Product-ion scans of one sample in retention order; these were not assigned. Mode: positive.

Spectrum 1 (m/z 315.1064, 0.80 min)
++++ (over 50%): m/z 149.0587
+++ (20 to 50%): m/z 105.0319, 177.0882
++ (5 to 20%): m/z 150.0588, 295.2365, 106.0362, 313.1602, 148.8991, 195.0939, 123.0412, 117.0952, 218.9618, 286.1893, 305.0910

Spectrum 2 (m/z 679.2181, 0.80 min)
++++ (over 50%): m/z 365.1331
+++ (20 to 50%): m/z 337.1019
++ (5 to 20%): m/z 366.1386, 338.1069, 367.1408
+ (up to 5%): m/z 650.6002, 339.1138

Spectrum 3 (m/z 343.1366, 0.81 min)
++++ (over 50%): m/z 163.0731
+++ (20 to 50%): m/z 105.0320
++ (5 to 20%): m/z 164.0762
+ (up to 5%): m/z 106.0340, 327.0733, 189.1308

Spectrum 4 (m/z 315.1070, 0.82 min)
++++ (over 50%): m/z 149.0573
+++ (20 to 50%): m/z 105.0317, 177.0891, 150.0615
++ (5 to 20%): m/z 250.0700, 178.0958, 151.0636, 141.0905, 225.9986, 123.0818, 141.1259, 155.1026, 201.1016, 313.0928

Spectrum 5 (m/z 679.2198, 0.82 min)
++++ (over 50%): m/z 365.1320, 337.1029
++ (5 to 20%): m/z 366.1352, 338.1055, 339.0998
+ (up to 5%): m/z 150.0682, 406.1654, 362.3203, 193.0112, 163.0713, 366.0651, 412.8723, 637.5421, 640.9351

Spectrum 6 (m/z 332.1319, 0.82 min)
++++ (over 50%): m/z 149.0576
+++ (20 to 50%): m/z 105.0312
++ (5 to 20%): m/z 150.0603, 106.0353, 151.0611
+ (up to 5%): m/z 105.0106, 253.0088, 150.1048, 287.1317, 315.8593, 165.0959, 129.0505, 134.0349, 149.1296

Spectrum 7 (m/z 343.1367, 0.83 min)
++++ (over 50%): m/z 163.0735
+++ (20 to 50%): m/z 105.0314
++ (5 to 20%): m/z 164.0777
+ (up to 5%): m/z 106.0361, 296.9983, 91.0530, 341.2978, 283.9836, 119.0502

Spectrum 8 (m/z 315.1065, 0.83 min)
++++ (over 50%): m/z 149.0579
+++ (20 to 50%): m/z 150.0610, 105.0317, 177.0886
++ (5 to 20%): m/z 178.0919, 106.0324, 313.1582
+ (up to 5%): m/z 151.0660, 157.8631, 182.9857, 118.9201, 197.0090, 226.9889, 237.1833

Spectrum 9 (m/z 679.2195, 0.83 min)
++++ (over 50%): m/z 365.1329, 337.1034
+++ (20 to 50%): m/z 366.1371
++ (5 to 20%): m/z 338.1066, 367.1382
+ (up to 5%): m/z 158.9015, 348.9469, 365.2019, 151.0611, 213.0912, 391.0977, 187.0013, 217.0682, 289.0280

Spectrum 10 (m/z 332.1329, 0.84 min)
++++ (over 50%): m/z 149.0572
+++ (20 to 50%): m/z 105.0320
++ (5 to 20%): m/z 150.0611
+ (up to 5%): m/z 233.9792, 104.9291, 106.0357, 269.1036, 136.9321, 226.9470, 311.0334, 186.0482, 239.2270, 300.1209, 129.0459

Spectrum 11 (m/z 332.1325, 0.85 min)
++++ (over 50%): m/z 149.0580
++ (5 to 20%): m/z 105.0326, 150.0606
+ (up to 5%): m/z 219.9690, 103.9660, 210.0403, 221.0052, 183.2063, 262.0953, 238.9134, 315.1176, 151.0652, 173.0838, 179.1707

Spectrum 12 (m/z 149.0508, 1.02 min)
++++ (over 50%): m/z 105.0327
++ (5 to 20%): m/z 128.9986, 107.0384, 88.9641, 108.9962, 129.0189, 123.0774, 106.0384, 132.0057

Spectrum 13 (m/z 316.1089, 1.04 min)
++++ (over 50%): m/z 149.0575, 105.0313
+++ (20 to 50%): m/z 177.0878
++ (5 to 20%): m/z 150.0618, 106.0344, 237.9834
+ (up to 5%): m/z 151.0661, 185.1005, 155.0507, 239.0550, 196.0226, 244.0918, 178.0893, 186.0836

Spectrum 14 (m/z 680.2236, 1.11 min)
++++ (over 50%): m/z 365.1329, 337.1028
+++ (20 to 50%): m/z 366.1359
++ (5 to 20%): m/z 338.1023, 367.1353
+ (up to 5%): m/z 398.0961, 272.0438, 177.0905, 382.1031, 261.1083, 367.2072, 526.5241, 363.2063, 205.0397

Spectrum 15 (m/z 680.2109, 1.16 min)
++++ (over 50%): m/z 365.1336, 337.1027
+++ (20 to 50%): m/z 366.1368
++ (5 to 20%): m/z 338.1056, 367.1386, 105.0319, 365.0503
+ (up to 5%): m/z 339.1162, 322.8730, 575.1244, 221.1118, 419.8828, 643.9892, 355.1170

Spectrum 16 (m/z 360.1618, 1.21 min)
++++ (over 50%): m/z 163.0740
+++ (20 to 50%): m/z 105.0321, 164.0751
+ (up to 5%): m/z 127.0056, 340.1968, 215.0868, 301.8801, 262.2145, 284.0741, 183.0987, 106.0317

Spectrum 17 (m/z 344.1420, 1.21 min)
++++ (over 50%): m/z 163.0736
+++ (20 to 50%): m/z 105.0323
++ (5 to 20%): m/z 164.0762, 165.0754
+ (up to 5%): m/z 175.0170, 161.0465, 328.0771, 275.2041, 305.1672, 106.0345, 135.0449, 162.9088, 163.9763, 307.1780

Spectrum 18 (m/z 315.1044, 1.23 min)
++++ (over 50%): m/z 149.0581
+++ (20 to 50%): m/z 105.0322, 150.0612, 177.0894
++ (5 to 20%): m/z 178.0913, 313.1560
+ (up to 5%): m/z 139.1114, 157.0823, 175.1407, 296.2006, 266.8906, 291.0225, 298.9993, 223.9827

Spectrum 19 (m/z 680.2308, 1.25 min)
++++ (over 50%): m/z 365.1330, 337.1037
+++ (20 to 50%): m/z 366.1357
++ (5 to 20%): m/z 367.1321, 338.1083
+ (up to 5%): m/z 632.8873, 354.9297, 266.8972, 339.1082, 377.7553, 421.0121, 431.8299, 532.0361, 359.9478

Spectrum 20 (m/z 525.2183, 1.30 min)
++++ (over 50%): m/z 365.1346
++ (5 to 20%): m/z 366.1293, 337.1010, 367.1454, 126.0909, 225.1149, 210.0261, 227.1209, 367.0434, 499.0057, 176.8868, 247.0703, 283.0230, 401.0729

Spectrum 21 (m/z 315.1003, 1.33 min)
++++ (over 50%): m/z 149.0583
+++ (20 to 50%): m/z 105.0329
++ (5 to 20%): m/z 177.0878, 313.1614, 150.0612, 178.0955
+ (up to 5%): m/z 151.0668, 106.0343, 186.0836, 205.1962, 215.0402, 109.0958, 157.0808, 163.0713

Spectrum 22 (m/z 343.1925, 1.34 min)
++++ (over 50%): m/z 163.0728
+++ (20 to 50%): m/z 183.0972, 105.0318
++ (5 to 20%): m/z 164.0756, 184.0975
+ (up to 5%): m/z 311.1913, 283.0125, 107.0414, 257.0824, 341.2578, 183.0557, 185.0760, 220.8989

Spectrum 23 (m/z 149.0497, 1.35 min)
++++ (over 50%): m/z 105.0321
++ (5 to 20%): m/z 132.0010, 100.0347, 121.0281, 113.9650, 128.0208, 106.0359, 130.0099, 110.0156, 118.0459

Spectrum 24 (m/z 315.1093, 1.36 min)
++++ (over 50%): m/z 149.0575, 105.0325
+++ (20 to 50%): m/z 177.0894, 106.0348
++ (5 to 20%): m/z 150.0621, 313.1630, 179.0044, 110.1073, 178.0946, 121.0456, 137.0927, 123.0399, 189.1116, 225.0849

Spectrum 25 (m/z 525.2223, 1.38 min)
++++ (over 50%): m/z 365.1330
++ (5 to 20%): m/z 366.1345, 337.1044, 367.1367, 481.0192, 226.2228, 338.0952, 399.1796, 485.0708, 125.0971, 349.2255, 350.9963, 375.2127, 441.2965

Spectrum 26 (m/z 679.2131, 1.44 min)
++++ (over 50%): m/z 365.1346, 337.1016
+++ (20 to 50%): m/z 366.1358, 338.1023
++ (5 to 20%): m/z 367.1377, 365.1871, 467.0597, 556.5904, 339.1083
+ (up to 5%): m/z 163.0739, 535.0760, 107.0394, 520.0615, 663.4167

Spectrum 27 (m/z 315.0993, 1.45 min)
++++ (over 50%): m/z 149.0579
++ (5 to 20%): m/z 105.0319, 177.0901, 150.0605
+ (up to 5%): m/z 106.0352, 313.1584, 178.0845, 168.0751, 183.0934, 271.1068, 297.0464, 117.0005, 247.0609, 292.0586

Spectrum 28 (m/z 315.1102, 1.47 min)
++++ (over 50%): m/z 149.0583
+++ (20 to 50%): m/z 105.0315, 177.0880
++ (5 to 20%): m/z 150.0620, 313.1602
+ (up to 5%): m/z 151.0656, 178.0930, 206.0430, 257.0410, 281.2063, 265.1460, 313.2324, 215.0227, 157.0823

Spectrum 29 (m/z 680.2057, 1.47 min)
++++ (over 50%): m/z 365.1326
+++ (20 to 50%): m/z 337.1019
++ (5 to 20%): m/z 366.1345, 338.1042, 367.1376, 339.1033
+ (up to 5%): m/z 364.1428, 211.0617, 473.0382, 496.9558, 365.3579, 151.0049, 314.2008, 555.3667

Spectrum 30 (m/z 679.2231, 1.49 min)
++++ (over 50%): m/z 365.1339
+++ (20 to 50%): m/z 337.1011, 366.1382
++ (5 to 20%): m/z 338.1047
+ (up to 5%): m/z 367.1382, 464.4380, 205.0340, 328.0413, 480.9845, 361.9722, 496.0920, 603.1840, 651.5818, 106.0400

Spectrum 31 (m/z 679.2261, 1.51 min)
++++ (over 50%): m/z 365.1313, 337.1036
+++ (20 to 50%): m/z 366.1360
++ (5 to 20%): m/z 338.1020, 296.1699
+ (up to 5%): m/z 295.0623, 651.5488, 337.1489, 223.0286, 345.0953, 384.0956, 364.4313, 365.1908, 525.9860

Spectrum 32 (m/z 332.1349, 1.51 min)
++++ (over 50%): m/z 149.0576
+++ (20 to 50%): m/z 105.0326
++ (5 to 20%): m/z 150.0612, 227.1928
+ (up to 5%): m/z 313.0214, 207.1375, 311.1844, 312.1566, 106.0379, 224.0482, 215.0199, 239.2394, 179.0032, 256.0252

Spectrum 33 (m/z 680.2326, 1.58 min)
++++ (over 50%): m/z 365.1331, 337.1021
+++ (20 to 50%): m/z 366.1364, 338.1053
++ (5 to 20%): m/z 367.1355
+ (up to 5%): m/z 163.0739, 153.0691, 443.1447, 294.0693, 365.0654, 337.0396, 341.1217, 367.1957, 309.1535

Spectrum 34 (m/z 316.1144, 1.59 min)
++++ (over 50%): m/z 149.0578, 105.0311
+++ (20 to 50%): m/z 177.0877
++ (5 to 20%): m/z 150.0606, 123.0840, 135.1674, 249.0900, 247.0046, 257.2801, 142.0793, 163.0688, 242.0459, 279.1398
+ (up to 5%): m/z 106.0369

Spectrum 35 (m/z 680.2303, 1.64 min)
++++ (over 50%): m/z 365.1321, 337.1031
+++ (20 to 50%): m/z 366.1371, 338.1050
++ (5 to 20%): m/z 367.1417, 383.0988
+ (up to 5%): m/z 339.1031, 256.1270, 210.8481, 389.3895, 198.1745, 203.0546, 391.0036, 210.8885

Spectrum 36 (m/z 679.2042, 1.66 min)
++++ (over 50%): m/z 365.1324
+++ (20 to 50%): m/z 337.1015, 366.1377
++ (5 to 20%): m/z 338.1058, 339.1080, 367.1299
+ (up to 5%): m/z 371.1075, 383.9515, 218.0684, 105.0314, 287.3576, 294.0285, 611.1450, 676.3170

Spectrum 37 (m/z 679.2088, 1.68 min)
++++ (over 50%): m/z 365.1323, 337.1020
+++ (20 to 50%): m/z 366.1351
++ (5 to 20%): m/z 338.1025, 367.1354
+ (up to 5%): m/z 105.0331, 266.9881, 654.0076, 585.9649, 180.0795, 359.2163, 651.5439, 245.0090, 364.0937

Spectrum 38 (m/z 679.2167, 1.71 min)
++++ (over 50%): m/z 365.1319, 337.1019
++ (5 to 20%): m/z 366.1358, 338.1057
+ (up to 5%): m/z 367.1375, 339.1060, 236.8897, 651.5693, 626.6954, 411.0204, 145.0212, 413.0139, 659.5308, 99.1221

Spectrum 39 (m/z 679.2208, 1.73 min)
++++ (over 50%): m/z 365.1334, 337.1039
+++ (20 to 50%): m/z 366.1379
++ (5 to 20%): m/z 338.1036, 367.1382
+ (up to 5%): m/z 105.0290, 295.0658, 282.9428, 179.0013, 244.9063, 344.9330, 651.5463, 269.0582, 285.1376

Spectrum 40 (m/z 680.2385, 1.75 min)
++++ (over 50%): m/z 365.1326
+++ (20 to 50%): m/z 337.1024
++ (5 to 20%): m/z 366.1347, 338.1027
+ (up to 5%): m/z 339.1015, 367.1344, 340.2080, 149.0617, 244.0856, 496.0478, 105.0340, 241.0171, 462.0632, 477.3159

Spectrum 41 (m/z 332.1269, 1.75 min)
++++ (over 50%): m/z 149.0578
+++ (20 to 50%): m/z 105.0308
++ (5 to 20%): m/z 150.0616, 148.9573, 151.0930, 116.9790, 329.2055
+ (up to 5%): m/z 312.1356, 179.1070, 236.1222, 161.0037, 277.1074, 133.0264, 267.0368

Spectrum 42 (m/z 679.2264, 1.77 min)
++++ (over 50%): m/z 365.1339, 337.1006
+++ (20 to 50%): m/z 366.1354
++ (5 to 20%): m/z 338.1038, 367.1342
+ (up to 5%): m/z 590.8983, 185.9453, 316.1198, 191.0248, 197.0119, 295.1954, 602.0126, 163.0764, 306.0849

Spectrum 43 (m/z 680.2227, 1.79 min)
++++ (over 50%): m/z 365.1331, 337.1028
+++ (20 to 50%): m/z 366.1367, 338.1070
++ (5 to 20%): m/z 339.1075, 367.1420
+ (up to 5%): m/z 578.4569, 397.0851, 526.9713, 197.0091, 295.0827, 335.1661, 452.0787, 515.0859

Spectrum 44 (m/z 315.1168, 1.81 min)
++++ (over 50%): m/z 149.0577
+++ (20 to 50%): m/z 105.0321, 177.0891
++ (5 to 20%): m/z 150.0614, 313.1590, 248.9144, 106.0327, 151.0612, 252.1557, 142.0012, 150.0244, 292.9725, 179.0963, 207.2119

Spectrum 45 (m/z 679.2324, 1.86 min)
++++ (over 50%): m/z 365.1335, 337.1011
+++ (20 to 50%): m/z 366.1396
++ (5 to 20%): m/z 338.1068, 339.1104
+ (up to 5%): m/z 367.1376, 298.1748, 653.0365, 323.1158, 210.8740, 345.0473, 363.0927, 355.0869, 645.6297

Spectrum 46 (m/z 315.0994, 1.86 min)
++++ (over 50%): m/z 149.0583
+++ (20 to 50%): m/z 150.0603, 105.0320
++ (5 to 20%): m/z 177.0882, 313.1637, 106.0318, 214.1424, 193.1272, 91.0512, 275.1646, 297.0566
+ (up to 5%): m/z 178.0946, 149.1830, 109.0273

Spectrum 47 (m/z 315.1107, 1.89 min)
++++ (over 50%): m/z 149.0579
+++ (20 to 50%): m/z 105.0321
++ (5 to 20%): m/z 177.0894, 313.1613, 149.0835, 150.0595, 178.0921, 209.1136
+ (up to 5%): m/z 291.7045, 299.2537, 111.1152, 228.9943, 106.0367, 160.0439

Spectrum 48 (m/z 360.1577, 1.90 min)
++++ (over 50%): m/z 163.0734
+++ (20 to 50%): m/z 105.0311
++ (5 to 20%): m/z 164.0772, 163.0373, 279.9606
+ (up to 5%): m/z 168.1446, 301.0705, 105.0004, 331.2030, 215.1217, 328.1815, 165.0759, 315.1069, 323.2192

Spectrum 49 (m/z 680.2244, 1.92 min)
++++ (over 50%): m/z 365.1332, 337.1026
+++ (20 to 50%): m/z 366.1368, 338.1052
++ (5 to 20%): m/z 367.1388, 368.1352
+ (up to 5%): m/z 651.5583, 132.9758, 243.0954, 105.0330, 269.0415, 279.1196, 339.1131, 215.9068

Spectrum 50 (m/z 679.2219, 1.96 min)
++++ (over 50%): m/z 365.1328, 337.1028
+++ (20 to 50%): m/z 366.1360
++ (5 to 20%): m/z 338.1025, 367.1364
+ (up to 5%): m/z 480.0822, 381.2563, 423.1521, 181.0519, 289.0721, 449.0824, 586.9998, 318.0148, 368.1335

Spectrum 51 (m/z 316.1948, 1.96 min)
++++ (over 50%): m/z 149.0577, 105.0311
+++ (20 to 50%): m/z 177.0892
++ (5 to 20%): m/z 150.0619, 216.1165, 165.0908, 284.0507, 149.0840, 109.0974, 109.8551, 217.1269, 168.9914, 223.1295, 253.0151

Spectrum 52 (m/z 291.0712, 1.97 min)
++++ (over 50%): m/z 139.0367
+++ (20 to 50%): m/z 123.0418, 165.0513
++ (5 to 20%): m/z 207.0628, 169.0476, 201.1063, 140.0385, 249.0729, 273.1703, 202.1122, 205.0781, 117.0672, 97.0311, 207.1460

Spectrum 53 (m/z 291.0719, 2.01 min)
++++ (over 50%): m/z 139.0375, 123.0420
+++ (20 to 50%): m/z 165.0533
++ (5 to 20%): m/z 207.0632, 147.0430, 249.0748, 140.0409
+ (up to 5%): m/z 151.0367, 119.0466, 111.0433, 166.0539, 124.0453, 169.0480, 181.0481

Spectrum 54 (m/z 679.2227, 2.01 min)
++++ (over 50%): m/z 365.1328, 337.1003
+++ (20 to 50%): m/z 366.1356
++ (5 to 20%): m/z 338.1060
+ (up to 5%): m/z 643.0055, 431.2226, 651.5792, 401.0728, 105.0351, 315.0366, 336.8754, 365.3161, 469.5551, 300.0488

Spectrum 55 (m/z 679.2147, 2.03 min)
++++ (over 50%): m/z 365.1331, 337.1013
+++ (20 to 50%): m/z 366.1363
++ (5 to 20%): m/z 338.1052
+ (up to 5%): m/z 367.1385, 407.0555, 339.1087, 365.2022

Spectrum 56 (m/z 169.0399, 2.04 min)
++++ (over 50%): m/z 141.0527
+++ (20 to 50%): m/z 109.0267
++ (5 to 20%): m/z 111.0072, 125.0566, 108.0228, 142.0558, 154.0255, 130.0054, 132.0604, 153.0666, 113.0619, 126.0291, 139.0378, 137.0602

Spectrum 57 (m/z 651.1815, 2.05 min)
++++ (over 50%): m/z 337.1035
++ (5 to 20%): m/z 338.1053, 339.1048
+ (up to 5%): m/z 209.0188, 261.1115, 291.0923, 292.0885, 597.2514, 629.5255, 189.0187, 590.5457, 634.5237, 212.9811, 366.1348

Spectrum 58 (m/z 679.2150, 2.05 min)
++++ (over 50%): m/z 365.1334
+++ (20 to 50%): m/z 337.1014, 366.1365
++ (5 to 20%): m/z 338.1072, 367.1404
+ (up to 5%): m/z 540.5859, 243.0926, 585.4932, 367.1844, 381.1050, 366.1983, 151.0490, 340.1079, 383.0838

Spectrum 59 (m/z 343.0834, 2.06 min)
++++ (over 50%): m/z 163.0733
+++ (20 to 50%): m/z 105.0312
++ (5 to 20%): m/z 164.0772, 106.0330, 123.0416, 181.0448, 233.0315, 325.0916, 343.0834
+ (up to 5%): m/z 136.1238, 119.0872, 241.1035, 119.0503, 193.0459

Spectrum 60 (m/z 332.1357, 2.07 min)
++++ (over 50%): m/z 149.0585
+++ (20 to 50%): m/z 105.0319
++ (5 to 20%): m/z 167.0702, 150.0601, 151.0954, 192.0705, 122.0407, 123.0399, 137.0605, 183.0988, 107.0497, 171.0966, 210.0520, 238.8921

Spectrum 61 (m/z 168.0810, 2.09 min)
++++ (over 50%): m/z 149.1144
+++ (20 to 50%): m/z 131.1067, 117.0902
++ (5 to 20%): m/z 150.1185, 126.0274, 148.0741, 132.1091, 111.0059, 141.0551, 115.0043, 139.0703, 151.1149, 132.0636, 141.1165

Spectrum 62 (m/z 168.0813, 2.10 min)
++++ (over 50%): m/z 149.1153
++ (5 to 20%): m/z 131.1047, 117.0894, 150.1181, 111.0056
+ (up to 5%): m/z 105.0351, 103.0426, 147.0658, 93.0655, 121.0500, 159.0846, 112.0438, 159.0319, 101.9849

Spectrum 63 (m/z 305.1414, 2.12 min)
++++ (over 50%): m/z 137.0576
+++ (20 to 50%): m/z 122.0347
++ (5 to 20%): m/z 138.0629, 273.1044, 181.0614, 285.1207, 274.1136, 214.1054, 245.1147, 152.0594, 91.0550, 123.0423, 271.0576
+ (up to 5%): m/z 150.0683

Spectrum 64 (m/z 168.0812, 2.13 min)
++++ (over 50%): m/z 149.1149
++ (5 to 20%): m/z 150.1192, 131.1058, 125.9821, 117.0914, 141.0551, 141.0881, 140.0439, 132.0421, 121.0456
+ (up to 5%): m/z 139.0387, 130.0054, 136.9857, 126.9564

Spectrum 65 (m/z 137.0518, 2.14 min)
++++ (over 50%): m/z 122.0349, 121.0500, 112.0437
+++ (20 to 50%): m/z 103.1244, 121.1025, 116.0305, 130.0257, 98.9559, 109.0626, 115.0048, 131.0525

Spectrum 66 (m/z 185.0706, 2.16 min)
++++ (over 50%): m/z 153.0528
+++ (20 to 50%): m/z 154.0600, 125.0576
++ (5 to 20%): m/z 97.9675, 170.0544, 141.9547, 165.0877, 139.0375, 159.9659, 105.0697, 155.0332, 170.0734, 110.0308, 135.9429

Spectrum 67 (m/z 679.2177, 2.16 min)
++++ (over 50%): m/z 365.1330, 337.1021
+++ (20 to 50%): m/z 366.1352
++ (5 to 20%): m/z 338.1048, 367.1402
+ (up to 5%): m/z 339.1046, 342.0990, 345.1432, 373.0861, 532.1778, 359.9475, 181.0603, 197.0258, 372.0883

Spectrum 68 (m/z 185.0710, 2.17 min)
++++ (over 50%): m/z 153.0529
+++ (20 to 50%): m/z 154.0593, 125.0590
++ (5 to 20%): m/z 170.0572, 95.0108, 155.0656
+ (up to 5%): m/z 110.0339, 142.0556, 113.9603, 127.0385, 111.0428, 126.0628, 165.0880, 159.9709

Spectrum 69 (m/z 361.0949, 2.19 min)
++++ (over 50%): m/z 163.0734
+++ (20 to 50%): m/z 105.0306, 181.0488
++ (5 to 20%): m/z 164.0764, 325.0872, 106.0359, 153.0528, 182.0505
+ (up to 5%): m/z 129.0527, 191.9437, 115.0752, 185.0823, 199.1020, 269.0907

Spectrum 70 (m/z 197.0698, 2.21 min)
++++ (over 50%): m/z 151.0366, 179.0655
+++ (20 to 50%): m/z 152.0397, 125.0562
++ (5 to 20%): m/z 105.0321, 181.0839, 153.0890, 110.0343, 123.0443, 180.0699, 167.0740, 115.0517, 177.0948, 149.0582

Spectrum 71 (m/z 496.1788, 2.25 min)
++++ (over 50%): m/z 185.0790
+++ (20 to 50%): m/z 281.0996, 153.0529, 209.0792, 227.0911, 317.1196
++ (5 to 20%): m/z 299.1057, 197.0758, 318.1227, 125.0582, 182.0557, 347.1278, 154.0612, 282.1021

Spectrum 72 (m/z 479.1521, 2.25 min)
++++ (over 50%): m/z 227.0894, 281.0991, 185.0786, 209.0793
+++ (20 to 50%): m/z 299.1098, 251.0886, 311.1112, 194.0558, 197.0797
++ (5 to 20%): m/z 263.0892, 178.0594, 133.0479, 182.0550, 221.0771

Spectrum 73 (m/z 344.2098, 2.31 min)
++++ (over 50%): m/z 163.0737, 105.0318
+++ (20 to 50%): m/z 327.1981
++ (5 to 20%): m/z 133.0847, 164.0751, 177.1091, 321.1282, 302.0944, 342.1947, 328.2028
+ (up to 5%): m/z 181.0465, 327.0803, 239.1440, 273.1434

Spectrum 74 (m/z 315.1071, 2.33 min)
++++ (over 50%): m/z 149.0584
+++ (20 to 50%): m/z 105.0323, 177.0899
++ (5 to 20%): m/z 150.0605, 106.0362, 280.0740, 105.0677
+ (up to 5%): m/z 187.0993, 227.0310, 313.1583, 84.1015, 107.0373, 125.1305, 145.0643

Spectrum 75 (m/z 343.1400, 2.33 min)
++++ (over 50%): m/z 163.0730
+++ (20 to 50%): m/z 105.0316
++ (5 to 20%): m/z 164.0758, 165.0801
+ (up to 5%): m/z 203.0517, 245.1477, 164.0426, 106.0364, 341.1533, 115.0027, 162.8784, 265.0133, 273.1467, 277.0643

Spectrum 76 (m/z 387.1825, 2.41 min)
++++ (over 50%): m/z 207.1357
+++ (20 to 50%): m/z 208.1390, 189.1250
++ (5 to 20%): m/z 123.0781, 163.1105, 149.0915, 121.0981, 131.0844, 119.0805, 151.1458, 104.0593, 385.2245, 215.0548, 225.1490

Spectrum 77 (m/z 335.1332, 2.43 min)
++++ (over 50%): m/z 149.0596
+++ (20 to 50%): m/z 105.0311, 150.0611, 317.1367, 193.0844, 208.0782, 155.0333, 158.9968, 106.0346, 158.9717, 125.0905, 182.0538, 325.6869
++ (5 to 20%): m/z 167.0508

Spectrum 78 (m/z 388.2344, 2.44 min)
++++ (over 50%): m/z 371.2261
+++ (20 to 50%): m/z 372.2257, 177.1083, 133.0846
++ (5 to 20%): m/z 221.1361, 327.1930, 285.1139, 197.0035, 171.1121, 175.0959, 163.0815, 182.0296, 189.1308, 213.0129

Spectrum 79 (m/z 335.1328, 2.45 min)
++++ (over 50%): m/z 149.0606, 150.0618
+++ (20 to 50%): m/z 313.1480, 317.1367, 254.0947, 191.0606, 107.0867, 233.1347, 243.0585, 259.1683, 280.1505, 124.0764, 151.0656, 247.1266

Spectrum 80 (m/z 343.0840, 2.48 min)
++++ (over 50%): m/z 163.0733
+++ (20 to 50%): m/z 181.0466, 105.0315
++ (5 to 20%): m/z 165.0787, 164.0755, 325.0907, 182.0500, 341.1986
+ (up to 5%): m/z 211.0907, 321.0938, 104.9068, 95.0497, 201.0622, 228.0748

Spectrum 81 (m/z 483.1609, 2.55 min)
++++ (over 50%): m/z 137.0578, 315.1209
+++ (20 to 50%): m/z 181.0680, 339.1124, 427.1039, 297.1076, 337.0986, 316.1237, 434.2874, 217.0713, 221.0615, 222.0588, 137.0928, 193.1272

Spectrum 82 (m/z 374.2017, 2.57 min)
++++ (over 50%): m/z 321.1719, 145.0663, 189.0920
+++ (20 to 50%): m/z 233.1172, 147.0443, 322.1701, 191.0692
++ (5 to 20%): m/z 103.0203, 235.1006, 277.1448, 190.0945, 146.0680, 99.0246, 323.1713

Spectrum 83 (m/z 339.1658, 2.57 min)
++++ (over 50%): m/z 337.1028
++ (5 to 20%): m/z 145.0654, 147.0461, 189.0929, 105.0310, 146.0702, 103.0188
+ (up to 5%): m/z 119.0134, 163.0791, 101.0074, 321.1725, 120.0524, 190.0899, 233.1179

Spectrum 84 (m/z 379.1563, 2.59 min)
++++ (over 50%): m/z 339.0463, 223.0700, 317.0511, 377.2141, 107.0455, 328.6788, 222.1120, 249.1087, 340.0648, 106.0338, 217.0624, 263.0651, 183.0652, 217.0946

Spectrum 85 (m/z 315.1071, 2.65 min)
++++ (over 50%): m/z 149.0575
+++ (20 to 50%): m/z 105.0322, 177.0895
++ (5 to 20%): m/z 150.0621, 313.1641, 106.0345, 281.1396, 295.1236, 277.0337, 277.1237, 313.2780, 174.0144, 235.0845, 141.0574

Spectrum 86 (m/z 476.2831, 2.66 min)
++++ (over 50%): m/z 459.2754, 177.1091
+++ (20 to 50%): m/z 460.2805, 133.0842, 267.1574
++ (5 to 20%): m/z 265.1426, 415.2486, 191.0880, 295.0724, 299.0508, 336.1714, 163.0687, 213.0042, 236.1007

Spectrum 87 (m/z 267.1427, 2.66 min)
++++ (over 50%): m/z 249.1076, 207.0940
+++ (20 to 50%): m/z 265.1428, 206.0788, 250.1115, 135.1223, 173.0570, 249.1451, 197.0116, 208.1057, 123.1170, 204.0772
++ (5 to 20%): m/z 209.1143, 97.0996

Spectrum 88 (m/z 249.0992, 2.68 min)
++++ (over 50%): m/z 141.0663, 131.0464, 159.0777, 128.0595, 185.0563, 189.0882, 187.0690, 129.0686, 157.0618
+++ (20 to 50%): m/z 115.0527, 204.0763, 221.1136, 103.0538, 116.0587

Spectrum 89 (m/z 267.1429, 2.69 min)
++++ (over 50%): m/z 249.1088
+++ (20 to 50%): m/z 128.0606
++ (5 to 20%): m/z 129.0689, 250.1135, 115.0517, 219.0982, 116.0596, 141.0676, 265.1374, 142.0754, 187.0765, 204.0672, 258.0801, 117.0673

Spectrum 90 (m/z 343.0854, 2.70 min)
++++ (over 50%): m/z 163.0733
+++ (20 to 50%): m/z 105.0324
++ (5 to 20%): m/z 164.0757, 106.0339, 181.0500, 341.1568
+ (up to 5%): m/z 341.2649, 222.1092, 240.0890, 326.1321, 294.0831, 92.8701, 151.0392, 305.1988

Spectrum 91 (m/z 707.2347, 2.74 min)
++++ (over 50%): m/z 365.1344
+++ (20 to 50%): m/z 366.1360
++ (5 to 20%): m/z 367.1345, 369.1909, 222.9900, 428.2551, 333.9516, 389.1541, 392.1287, 273.7714, 306.0188, 337.1073, 509.1246, 601.8614

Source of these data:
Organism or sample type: Homo sapiens
Instrument: maXis
Material: skin swab
Data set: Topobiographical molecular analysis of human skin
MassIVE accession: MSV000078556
